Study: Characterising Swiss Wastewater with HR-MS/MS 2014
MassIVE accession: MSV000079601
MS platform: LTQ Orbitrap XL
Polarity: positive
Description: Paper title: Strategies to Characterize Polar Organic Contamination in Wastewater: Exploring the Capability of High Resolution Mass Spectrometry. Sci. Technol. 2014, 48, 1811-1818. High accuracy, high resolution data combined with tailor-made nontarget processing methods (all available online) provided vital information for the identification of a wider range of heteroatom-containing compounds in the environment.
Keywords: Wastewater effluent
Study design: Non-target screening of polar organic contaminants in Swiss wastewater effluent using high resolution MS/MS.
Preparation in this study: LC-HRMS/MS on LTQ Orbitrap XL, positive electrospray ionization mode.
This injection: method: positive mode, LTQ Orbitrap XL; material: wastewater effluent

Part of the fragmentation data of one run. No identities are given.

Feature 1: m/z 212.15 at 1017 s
83.0952 : 23
95.8774 : 11
111.0396 : 19
118.9889 : 76
125.0319 : 23
126.0123 : 133
127.9516 : 13
133.9603 : 33
139.0249 : 35
142.0740 : 24
148.8838 : 13
152.0298 : 43
156.1770 : 32
163.0130 : 113
165.9079 : 103
168.9869 : 22
170.0255 : 1000
176.0891 : 32
180.0940 : 83
182.0358 : 11
183.0849 : 50
184.0034 : 89
191.9617 : 16
193.9812 : 395
194.8828 : 179

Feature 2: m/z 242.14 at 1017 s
91.8834 : 21
136.0364 : 15
138.1129 : 20
140.9472 : 16
141.9940 : 56
144.0127 : 32
155.9458 : 23
157.9415 : 173
159.0286 : 23
159.9699 : 14
160.9648 : 22
171.1286 : 12
172.1979 : 14
178.0025 : 33
179.9582 : 27
185.9418 : 1000
196.0393 : 74
198.2026 : 65
198.8644 : 18
200.0022 : 658
207.0121 : 37
209.8895 : 72
211.9534 : 21
213.8293 : 117
215.0278 : 22
224.0686 : 752
225.0179 : 148
227.1293 : 44

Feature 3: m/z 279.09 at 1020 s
148.8932 : 633
167.0043 : 18
180.9995 : 13
185.9016 : 42
195.2455 : 12
200.8621 : 928
204.7879 : 1000
210.9954 : 12
217.1095 : 15
218.9352 : 52
222.8873 : 44
233.1290 : 47
247.0373 : 263
248.8330 : 26
259.0807 : 13
261.0326 : 142

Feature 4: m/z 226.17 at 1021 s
84.9632 : 14
89.9635 : 26
106.0023 : 41
110.0442 : 48
113.0833 : 11
114.0474 : 20
122.9960 : 51
125.9343 : 110
131.0749 : 37
133.0405 : 15
139.0906 : 62
144.0749 : 28
148.0615 : 38
154.1147 : 16
155.9459 : 20
157.8421 : 36
163.8040 : 25
167.0456 : 61
169.9696 : 1000
175.9494 : 19
180.0375 : 24
180.9936 : 90
182.0000 : 11
183.9876 : 917
191.0401 : 24
194.0032 : 96
197.9928 : 33
207.9913 : 394
208.8465 : 136

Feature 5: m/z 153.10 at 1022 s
68.9607 : 60
82.9597 : 61
84.0489 : 118
95.0074 : 108
97.0000 : 12
106.9973 : 149
108.9800 : 83
111.0000 : 17
120.8905 : 1000
125.0230 : 128
135.0424 : 101
135.9570 : 27
139.1128 : 46

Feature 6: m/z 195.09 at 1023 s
88.8877 : 228
95.0553 : 21
96.1274 : 24
96.9446 : 36
107.0992 : 34
109.0397 : 26
119.1148 : 27
121.0212 : 92
121.8778 : 14
122.9846 : 28
124.1127 : 24
125.1058 : 23
127.0343 : 35
133.0405 : 185
134.9740 : 143
135.9534 : 17
137.1639 : 49
137.9339 : 279
138.8308 : 90
148.9552 : 319
150.9220 : 65
151.9922 : 82
153.0418 : 73
159.0374 : 82
161.9662 : 77
166.8761 : 86
176.9262 : 1000
178.0475 : 28
180.0629 : 45

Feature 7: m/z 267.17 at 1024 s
95.9789 : 65
109.1415 : 30
119.0108 : 452
132.9747 : 420
142.0648 : 73
145.1279 : 27
151.0263 : 30
155.0559 : 145
161.0069 : 288
173.0217 : 91
175.0962 : 73
176.9471 : 72
178.7900 : 45
182.1360 : 97
189.0626 : 167
190.0283 : 192
193.9707 : 36
196.9648 : 32
204.0337 : 35
205.0000 : 17
207.0350 : 32
208.1363 : 40
209.9167 : 16
210.9142 : 487
213.1932 : 87
216.8333 : 19
220.9908 : 78
225.1505 : 145
231.0900 : 102
232.0465 : 189
235.0885 : 358
237.0808 : 84
248.9082 : 872
249.9322 : 231
250.8244 : 1000
252.0331 : 42

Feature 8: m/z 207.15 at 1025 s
71.8761 : 367
82.8665 : 17
89.0134 : 265
100.9777 : 59
104.9125 : 26
106.9828 : 47
110.1169 : 23
119.0013 : 29
125.1163 : 30
129.0298 : 45
131.0035 : 75
132.9854 : 452
135.9531 : 17
137.9582 : 11
138.9843 : 47
144.8293 : 367
146.9239 : 63
149.0316 : 77
150.9230 : 1000
160.9150 : 56
162.0802 : 55
163.1372 : 15
164.9618 : 315
174.8978 : 370
176.7995 : 14
178.9717 : 57
188.9444 : 762
190.0411 : 28
190.9830 : 38
191.8605 : 31
192.9530 : 16

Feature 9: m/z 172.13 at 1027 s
71.9727 : 96
72.8798 : 55
89.0096 : 272
90.1041 : 223
101.9167 : 11
114.0846 : 68
124.9623 : 28
125.9566 : 201
126.9271 : 28
127.9902 : 232
128.8725 : 15
129.8831 : 37
144.0107 : 85
154.0636 : 471
154.8841 : 1000
157.8620 : 17

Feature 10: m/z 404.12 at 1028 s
133.0833 : 39
186.0478 : 340
218.1189 : 101
261.2231 : 330
305.1665 : 144
341.2016 : 517
357.4216 : 162
358.0736 : 1000
360.0833 : 43
362.3333 : 37
372.0445 : 326
374.1667 : 38
376.0343 : 188
384.1160 : 130
395.0261 : 172

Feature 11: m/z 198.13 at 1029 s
85.8782 : 36
110.9355 : 31
113.9860 : 114
115.9689 : 19
125.0163 : 118
126.9570 : 67
128.0091 : 286
128.8843 : 25
135.9273 : 73
137.8779 : 17
138.9000 : 53
141.8826 : 25
151.9303 : 99
163.1171 : 24
165.9380 : 75
170.0694 : 125
179.8831 : 1000
181.1210 : 200

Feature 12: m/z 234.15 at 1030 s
72.0000 : 10
99.0262 : 30
118.8333 : 11
122.0000 : 12
124.0911 : 55
133.0304 : 24
144.9505 : 22
146.0496 : 292
146.8706 : 22
147.9809 : 377
150.9167 : 10
158.1271 : 20
159.2010 : 23
159.9588 : 106
173.9845 : 71
174.9057 : 48
176.0546 : 71
178.0876 : 47
187.1138 : 29
188.0780 : 168
188.8658 : 25
190.1197 : 49
191.0429 : 26
192.0088 : 200
193.0374 : 38
198.2155 : 39
201.9537 : 39
204.9167 : 18
206.1050 : 293
216.2227 : 95
217.0215 : 1000

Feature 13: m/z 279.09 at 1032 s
148.8636 : 636
157.9160 : 10
173.0738 : 20
191.1673 : 16
200.9359 : 1000
203.1313 : 32
203.8657 : 50
204.7987 : 825
207.0607 : 17
210.9932 : 20
215.0896 : 19
218.9710 : 37
220.9298 : 12
223.0402 : 32
232.9306 : 83
234.8953 : 22
236.2114 : 15
237.1755 : 24
246.9066 : 429
250.1001 : 22
261.0305 : 111

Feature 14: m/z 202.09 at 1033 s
95.0833 : 10
101.9285 : 52
105.9565 : 39
125.0746 : 52
127.9440 : 46
131.8466 : 97
133.9115 : 59
137.9562 : 28
142.0049 : 103
145.9373 : 1000
155.8807 : 60
156.8746 : 30
159.0833 : 12
159.8990 : 90
165.9429 : 44
169.7949 : 93
174.0851 : 119
175.0833 : 13
184.0522 : 313
185.0531 : 414

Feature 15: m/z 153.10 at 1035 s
67.0379 : 19
69.0484 : 22
70.9532 : 49
83.0315 : 96
83.9950 : 15
84.8781 : 20
92.8787 : 17
96.8767 : 31
105.0000 : 13
109.1466 : 46
110.0224 : 36
111.0658 : 110
120.9461 : 1000
124.8887 : 57
135.9167 : 32
137.0000 : 13
138.9534 : 16

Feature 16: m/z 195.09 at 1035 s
87.9333 : 25
89.0289 : 253
97.0730 : 29
108.9148 : 26
112.0315 : 21
121.0132 : 56
121.8715 : 26
124.9518 : 17
130.8761 : 23
133.0297 : 124
136.8790 : 14
137.9597 : 423
138.9459 : 19
148.9862 : 135
149.8756 : 14
152.0302 : 20
153.0277 : 70
154.0095 : 39
162.8450 : 1000
167.0568 : 93
177.0408 : 512
177.9422 : 73
179.8683 : 28

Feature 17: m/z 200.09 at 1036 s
72.0000 : 12
85.0284 : 49
87.9515 : 30
97.8652 : 56
116.0342 : 104
122.0000 : 26
126.0320 : 233
126.8738 : 96
130.1607 : 59
136.0017 : 78
140.0950 : 123
140.8709 : 45
142.0714 : 91
143.8960 : 123
151.0000 : 15
153.9326 : 112
154.8743 : 350
156.0000 : 23
164.0340 : 82
167.9277 : 623
172.0674 : 975
181.8543 : 1000
183.0202 : 451
185.2283 : 191

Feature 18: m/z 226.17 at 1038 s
86.0729 : 54
98.9414 : 19
117.8706 : 16
127.9167 : 11
140.0317 : 20
141.9588 : 240
147.8823 : 22
156.0036 : 27
165.7937 : 23
168.0329 : 17
169.9126 : 1000
179.8322 : 115
180.9680 : 27
184.0515 : 594
190.0349 : 39
193.9305 : 91
198.0382 : 42
207.9385 : 386
210.8745 : 14

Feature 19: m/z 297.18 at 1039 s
97.0000 : 18
108.9577 : 24
111.1076 : 30
125.0833 : 17
133.0833 : 20
133.9606 : 23
137.0627 : 66
144.0433 : 29
152.8681 : 21
166.2075 : 39
171.9519 : 78
177.7866 : 28
179.1133 : 37
180.8793 : 32
195.1274 : 59
199.2500 : 17
209.0919 : 91
215.1667 : 17
218.9770 : 75
223.2454 : 80
227.2112 : 46
236.9758 : 87
247.8567 : 32
249.9298 : 96
250.9873 : 544
253.0333 : 924
261.2994 : 286
265.0663 : 243
266.2727 : 37
267.0537 : 269
269.0017 : 76
271.1311 : 99
278.2970 : 41
279.0631 : 1000
279.9606 : 37
280.9792 : 629

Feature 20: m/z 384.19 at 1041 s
132.9835 : 46
140.8333 : 13
168.8898 : 19
176.9985 : 31
214.8333 : 11
223.0896 : 142
227.0574 : 58
240.8318 : 1000
253.9779 : 77
271.8472 : 115
277.1667 : 10
280.2563 : 29
289.2432 : 59
336.1300 : 14
338.1642 : 147
338.9666 : 24
350.1262 : 29
351.9202 : 64
361.3831 : 22
366.2221 : 52
366.8939 : 249

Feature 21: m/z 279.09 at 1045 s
138.9409 : 22
148.8623 : 652
173.1360 : 10
185.8677 : 27
200.9210 : 1000
218.9306 : 17
223.0079 : 47
233.0132 : 77
234.8793 : 23
236.0452 : 11
246.9361 : 496
261.0649 : 79
263.9516 : 10

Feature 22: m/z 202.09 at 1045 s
73.9627 : 34
78.9167 : 12
103.0000 : 12
104.9618 : 50
123.9431 : 82
131.9178 : 138
142.0871 : 141
145.9297 : 1000
149.0536 : 25
152.9572 : 19
166.8698 : 30
169.0833 : 14
170.0148 : 264
174.0833 : 13
183.9635 : 324
184.9357 : 398

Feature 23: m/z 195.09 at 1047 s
68.9823 : 24
74.9569 : 18
87.9613 : 12
88.9985 : 98
108.8992 : 33
124.9454 : 35
127.0082 : 20
132.8765 : 72
134.9032 : 31
135.9707 : 13
136.8727 : 15
137.8929 : 224
145.0428 : 12
148.9840 : 166
151.0359 : 19
153.0089 : 21
153.9624 : 10
162.8031 : 1000
166.9656 : 53
176.9079 : 611
177.9561 : 12
180.7811 : 12

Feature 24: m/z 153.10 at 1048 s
69.0833 : 63
72.9584 : 108
83.0376 : 389
83.9098 : 165
92.9093 : 277
107.0485 : 156
109.0598 : 632
111.0591 : 208
124.9607 : 639
134.8992 : 1000

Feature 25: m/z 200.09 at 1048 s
60.0795 : 52
84.9278 : 33
95.9167 : 11
97.9167 : 17
111.8772 : 25
124.9167 : 11
126.0852 : 65
127.0962 : 87
129.8723 : 24
139.8701 : 80
141.1213 : 35
143.8678 : 50
146.8333 : 12
154.0301 : 222
155.0042 : 300
164.0833 : 18
164.8731 : 44
167.9592 : 352
171.9969 : 1000
182.0898 : 436
183.0644 : 286

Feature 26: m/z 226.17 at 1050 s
85.9458 : 50
97.1317 : 22
133.0485 : 36
135.0833 : 10
136.0833 : 15
140.8333 : 11
142.0738 : 209
143.0479 : 21
144.1183 : 21
145.1134 : 18
145.8842 : 19
147.9662 : 30
164.0000 : 13
165.9658 : 54
169.9602 : 993
176.1974 : 33
180.0333 : 143
184.0011 : 1000
194.0471 : 69
198.0507 : 179
207.9300 : 305
209.2367 : 49
210.0962 : 57

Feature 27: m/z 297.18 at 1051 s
95.0537 : 18
104.8776 : 20
114.9492 : 45
135.0843 : 32
137.0065 : 120
148.9850 : 47
154.9487 : 16
164.9583 : 20
171.2054 : 13
178.8862 : 23
181.1124 : 26
182.9706 : 66
185.0026 : 37
193.2215 : 46
195.1192 : 82
196.8787 : 13
201.0329 : 16
209.0433 : 19
212.9502 : 26
223.1889 : 16
227.1312 : 23
229.1255 : 35
233.2904 : 15
237.0466 : 107
238.8890 : 24
247.1770 : 87
250.9967 : 297
252.1329 : 34
253.0783 : 446
261.0548 : 318
265.1608 : 228
266.9883 : 83
269.1213 : 17
271.1429 : 38
279.0068 : 1000
280.8930 : 690

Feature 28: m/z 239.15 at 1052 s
71.9290 : 91
88.9713 : 152
94.8741 : 19
107.0000 : 10
108.9167 : 11
110.8813 : 42
113.8619 : 36
115.0833 : 16
125.0574 : 61
133.0541 : 183
138.8785 : 38
143.1893 : 28
150.9970 : 44
160.0000 : 15
162.9339 : 226
165.0930 : 67
166.8333 : 13
168.9743 : 27
171.0181 : 161
174.9247 : 56
179.0287 : 64
181.8847 : 1000
183.0483 : 121
191.1667 : 12
193.0317 : 63
194.1212 : 38
195.1419 : 447
196.9376 : 161
207.0570 : 368
208.8981 : 403
211.0806 : 35
220.9946 : 935
222.0461 : 74
223.0681 : 122

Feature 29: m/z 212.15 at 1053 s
93.9984 : 91
106.9685 : 80
107.8760 : 18
110.1293 : 23
118.9271 : 36
119.9520 : 22
125.1192 : 17
126.0879 : 311
126.8789 : 20
134.0977 : 56
136.9572 : 18
138.8469 : 77
142.0415 : 38
156.0059 : 103
163.0977 : 145
165.0332 : 20
165.8822 : 107
168.0833 : 13
170.0008 : 1000
177.0348 : 21
179.9507 : 261
184.1758 : 169
194.1021 : 443
194.8865 : 168

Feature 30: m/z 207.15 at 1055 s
68.9960 : 23
71.0278 : 17
82.9463 : 27
88.9149 : 298
101.0123 : 20
107.0723 : 54
108.9801 : 26
115.0303 : 15
116.9864 : 33
118.8908 : 81
119.9480 : 15
121.0455 : 37
123.0880 : 60
129.0515 : 66
130.9323 : 57
131.9479 : 16
133.0228 : 599
135.0347 : 17
142.9104 : 12
145.0017 : 343
147.0642 : 75
149.8781 : 14
150.9217 : 1000
160.9421 : 93
162.0573 : 17
165.0378 : 282
171.1223 : 25
174.9340 : 486
179.0524 : 19
179.8727 : 19
189.0277 : 268
190.9792 : 278
191.8463 : 58

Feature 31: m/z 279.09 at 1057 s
122.9283 : 24
148.8596 : 589
166.9448 : 27
186.0898 : 45
200.9228 : 1000
202.8325 : 11
204.7847 : 935
210.8939 : 19
219.0033 : 20
223.0571 : 25
232.9707 : 46
237.2079 : 12
246.9848 : 456
261.1370 : 187
262.1190 : 10

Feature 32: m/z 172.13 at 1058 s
71.9746 : 90
86.0000 : 12
88.9118 : 416
89.9625 : 160
108.0833 : 11
111.9733 : 51
112.8980 : 53
125.9327 : 113
126.9280 : 96
127.8699 : 269
135.9584 : 18
144.0813 : 34
152.9167 : 13
153.9507 : 471
154.9725 : 1000
157.8140 : 129

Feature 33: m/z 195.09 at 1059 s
72.0523 : 18
82.9167 : 14
88.9555 : 162
96.8599 : 119
124.9558 : 50
127.0097 : 101
130.8421 : 56
132.9105 : 89
135.1770 : 52
136.9736 : 20
137.9707 : 347
149.0988 : 155
151.1163 : 76
153.0129 : 82
159.0214 : 66
161.9249 : 43
164.8756 : 14
167.0112 : 70
176.9864 : 1000

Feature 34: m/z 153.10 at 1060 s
68.9684 : 271
104.9252 : 219
106.9121 : 540
109.0589 : 217
110.0885 : 306
125.0000 : 83
135.0066 : 551
136.0572 : 193
138.8929 : 1000

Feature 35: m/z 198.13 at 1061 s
112.0333 : 18
124.9435 : 103
127.9053 : 43
134.9567 : 12
141.9796 : 41
151.0648 : 23
155.9530 : 34
162.9594 : 13
165.8329 : 145
170.0064 : 103
179.9606 : 1000
180.9653 : 147

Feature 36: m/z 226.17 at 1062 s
85.9575 : 19
114.1117 : 24
120.0000 : 12
126.9351 : 28
133.9498 : 15
141.9942 : 70
143.9590 : 16
147.9465 : 16
162.9581 : 16
165.9053 : 69
170.0455 : 1000
180.8428 : 29
182.1606 : 62
182.8664 : 28
184.1008 : 827
190.1251 : 21
193.8574 : 91
196.8582 : 75
197.9466 : 20
208.0011 : 419
209.2124 : 26
210.0496 : 72

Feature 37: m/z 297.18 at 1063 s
95.1295 : 17
96.9484 : 18
108.8643 : 14
112.8601 : 23
120.9560 : 20
123.1441 : 37
129.0112 : 93
137.0998 : 63
139.0973 : 56
148.9810 : 37
151.0220 : 49
155.0743 : 57
175.0403 : 16
178.9971 : 31
185.0394 : 18
196.9413 : 17
204.9817 : 69
209.1057 : 131
222.9545 : 56
225.9633 : 23
227.1267 : 26
231.2157 : 25
236.9872 : 145
243.2420 : 32
250.0877 : 44
251.1276 : 191
253.0807 : 250
255.0242 : 18
261.2457 : 194
264.9817 : 289
268.9784 : 49
271.1190 : 43
279.0912 : 1000
279.9447 : 17
280.9617 : 342

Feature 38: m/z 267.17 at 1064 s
79.1090 : 31
111.0006 : 37
113.0000 : 15
117.0484 : 70
144.0447 : 24
146.9500 : 23
149.0779 : 39
150.9544 : 37
154.8771 : 199
162.1404 : 62
162.8333 : 15
163.9167 : 15
166.7967 : 27
169.1285 : 21
173.0833 : 15
179.1594 : 98
182.0833 : 14
185.0000 : 15
190.0213 : 166
196.9603 : 31
206.9613 : 20
207.8333 : 14
209.1038 : 106
210.8468 : 346
221.0209 : 88
222.8711 : 134
223.9167 : 14
225.0189 : 92
230.9583 : 93
235.0810 : 110
236.9842 : 92
239.1223 : 125
249.0969 : 721
250.2610 : 192
250.9589 : 1000
252.8864 : 123

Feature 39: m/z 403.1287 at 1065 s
175.9644 : 49
252.1096 : 170
253.1545 : 105
266.7003 : 66
283.0310 : 192
297.2929 : 57
309.1038 : 185
323.6972 : 54
325.0833 : 19
332.0833 : 34
335.9676 : 58
339.9167 : 37
341.0809 : 1000
358.0409 : 599
372.0985 : 711
374.0376 : 41
386.1644 : 114
395.8725 : 39

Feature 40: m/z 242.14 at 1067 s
78.9079 : 26
83.1130 : 25
87.9944 : 29
102.0573 : 21
109.0833 : 13
130.1579 : 25
133.8355 : 35
136.1535 : 35
143.9167 : 11
149.8752 : 13
152.8039 : 28
158.0373 : 192
160.1261 : 25
162.9105 : 103
172.0872 : 34
178.1262 : 17
185.9027 : 1000
191.7881 : 16
196.0738 : 49
197.9825 : 56
199.9904 : 678
206.9576 : 25
209.9979 : 154
224.0486 : 405
224.8770 : 95
